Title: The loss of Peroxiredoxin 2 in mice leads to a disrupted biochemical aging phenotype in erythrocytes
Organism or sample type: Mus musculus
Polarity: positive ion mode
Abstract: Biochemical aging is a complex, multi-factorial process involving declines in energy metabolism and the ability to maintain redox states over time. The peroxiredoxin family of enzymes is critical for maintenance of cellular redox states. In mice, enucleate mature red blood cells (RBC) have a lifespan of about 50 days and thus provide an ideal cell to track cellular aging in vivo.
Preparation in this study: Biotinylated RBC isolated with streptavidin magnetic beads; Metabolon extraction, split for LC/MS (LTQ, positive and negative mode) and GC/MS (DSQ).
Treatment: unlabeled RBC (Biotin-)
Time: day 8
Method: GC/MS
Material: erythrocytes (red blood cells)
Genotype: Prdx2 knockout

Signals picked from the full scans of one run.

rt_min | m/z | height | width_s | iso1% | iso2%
12.97 | 325.3 | 6.5e4 | 1 | - | -
12.97 | 146.7 | 1.1e5 | 3 | - | -
12.97 | 204.7 | 8.0e4 | 2 | - | -
12.98 | 283.2 | 6.6e4 | 1 | - | -
12.99 | 206.6 | 2.7e5 | 1 | - | -
12.99 | 78.1 | 7.1e4 | 1 | - | -
13.00 | 299.2 | 1.0e5 | 2 | - | -
13.00 | 95.1 | 7.7e4 | 3 | - | -
13.00 | 55.1 | 6.5e4 | 3 | - | -
13.00 | 311.3 | 6.6e4 | 2 | - | -
13.00 | 149.1 | 6.1e4 | 2 | - | -
13.01 | 193.1 | 6.2e4 | 2 | - | -
13.01 | 341.1 | 7.2e4 | 2 | - | -
13.03 | 95.8 | 7.0e4 | 4 | - | -
13.05 | 146.1 | 7.1e4 | 4 | - | -
13.06 | 206.3 | 1.4e5 | 7 | - | -
13.06 | 106.1 | 1.3e5 | 1 | - | -
13.06 | 103.2 | 1.3e5 | 2 | - | -
13.06 | 79.1 | 1.1e5 | 1 | - | -
13.06 | 120.1 | 9.6e4 | 1 | - | -
13.06 | 118.3 | 8.8e4 | 2 | - | -
13.06 | 72.2 | 8.0e4 | 2 | - | -
13.06 | 329.0 | 7.0e4 | 2 | - | -
13.06 | 128.9 | 6.6e4 | 4 | - | -
13.06 | 95.3 | 6.1e4 | 3 | - | -
13.07 | 104.1 | 3.1e5 | 1 | - | -
13.07 | 105.1 | 2.7e5 | 1 | - | -
13.07 | 90.1 | 2.5e5 | 1 | - | -
13.07 | 69.1 | 2.4e5 | 1 | - | -
13.07 | 117.1 | 1.8e5 | 1 | - | -
13.07 | 78.2 | 1.5e5 | 1 | - | -
13.07 | 131.1 | 1.3e5 | 1 | - | -
13.07 | 132.7 | 1.2e5 | 2 | - | -
13.07 | 97.2 | 1.2e5 | 1 | - | -
13.07 | 77.0 | 1.1e5 | 2 | - | -
13.07 | 65.1 | 1.1e5 | 2 | - | -
13.07 | 119.2 | 1.1e5 | 2 | - | -
13.07 | 85.1 | 1.0e5 | 1 | - | -
13.07 | 89.0 | 1.0e5 | 1 | - | -
13.07 | 56.2 | 1.0e5 | 1 | - | -
13.07 | 67.2 | 8.8e4 | 1 | - | -
13.07 | 83.2 | 8.2e4 | 2 | - | -
13.07 | 98.2 | 7.2e4 | 1 | - | -
13.07 | 327.2 | 6.6e4 | 2 | - | -
13.07 | 192.4 | 6.2e4 | 4 | - | -
13.07 | 134.4 | 8.2e4 | 2 | - | -
13.08 | 221.2 | 9.0e4 | 1 | - | -
13.10 | 372.1 | 1.5e5 | 1 | - | -
13.10 | 280.5 | 8.6e4 | 1 | - | -
13.10 | 193.1 | 7.0e4 | 3 | - | -
13.10 | 167.2 | 7.9e4 | 1 | 18 | -
13.11 | 149.1 | 2.7e5 | 1 | 9 | 7
13.11 | 57.1 | 1.1e5 | 1 | - | -
13.11 | 148.2 | 1.1e5 | 1 | - | -
13.11 | 282.1 | 9.9e4 | 1 | - | -
13.11 | 299.1 | 1.0e5 | 5 | - | -
13.11 | 55.2 | 9.4e4 | 2 | - | -
13.11 | 71.1 | 7.6e4 | 1 | - | -
13.11 | 70.1 | 6.2e4 | 1 | - | -
13.12 | 76.0 | 6.1e4 | 2 | - | -
13.13 | 191.5 | 7.2e4 | 3 | - | -
13.14 | 267.1 | 6.6e4 | 2 | - | -
13.14 | 72.2 | 9.1e4 | 3 | - | -
13.15 | 95.6 | 9.5e4 | 2 | - | -
13.15 | 402.3 | 6.7e4 | 1 | - | -
13.15 | 92.9 | 6.3e4 | 4 | - | -
13.16 | 129.1 | 8.6e4 | 2 | - | -
13.16 | 280.5 | 7.9e4 | 3 | - | -
13.16 | 119.1 | 8.5e4 | 2 | - | -
13.17 | 79.1 | 1.2e5 | 1 | - | -
13.17 | 117.1 | 1.1e5 | 2 | - | -
13.17 | 91.1 | 7.6e4 | 1 | - | -
13.17 | 145.2 | 6.6e4 | 2 | - | -
13.17 | 191.1 | 1.2e5 | 6 | - | -
13.17 | 67.1 | 8.2e4 | 3 | - | -
13.17 | 205.0 | 7.2e4 | 2 | - | -
13.17 | 146.4 | 7.0e4 | 3 | - | -
13.18 | 355.2 | 8.4e4 | 3 | - | -
13.19 | 93.1 | 1.5e5 | 2 | - | -
13.19 | 77.0 | 1.2e5 | 3 | - | -
13.19 | 57.1 | 7.4e4 | 3 | - | -
13.20 | 128.8 | 6.5e4 | 2 | - | -
13.20 | 280.5 | 6.4e4 | 2 | - | -
13.21 | 310.7 | 6.2e4 | 2 | - | -
13.21 | 146.8 | 2.2e5 | 2 | - | -
13.21 | 129.1 | 8.6e4 | 2 | - | -
13.21 | 96.2 | 7.8e4 | 2 | - | -
13.21 | 267.0 | 6.7e4 | 2 | - | -
13.22 | 132.7 | 6.1e4 | 2 | - | -
13.22 | 190.6 | 7.2e4 | 1 | - | -
13.23 | 315.2 | 7.6e4 | 2 | 29 | -
13.23 | 311.3 | 2.3e5 | 4 | - | -
13.23 | 299.4 | 9.8e4 | 2 | - | -
13.24 | 93.1 | 7.4e4 | 4 | - | -
13.24 | 312.4 | 8.4e4 | 5 | - | -
13.25 | 355.2 | 1.1e5 | 1 | 36 | -
13.25 | 156.2 | 6.5e4 | 2 | - | -
13.25 | 429.3 | 8.9e4 | 1 | 44 | -
13.25 | 295.2 | 6.8e4 | 1 | 24 | -
13.26 | 221.2 | 2.2e5 | 1 | 22 | -
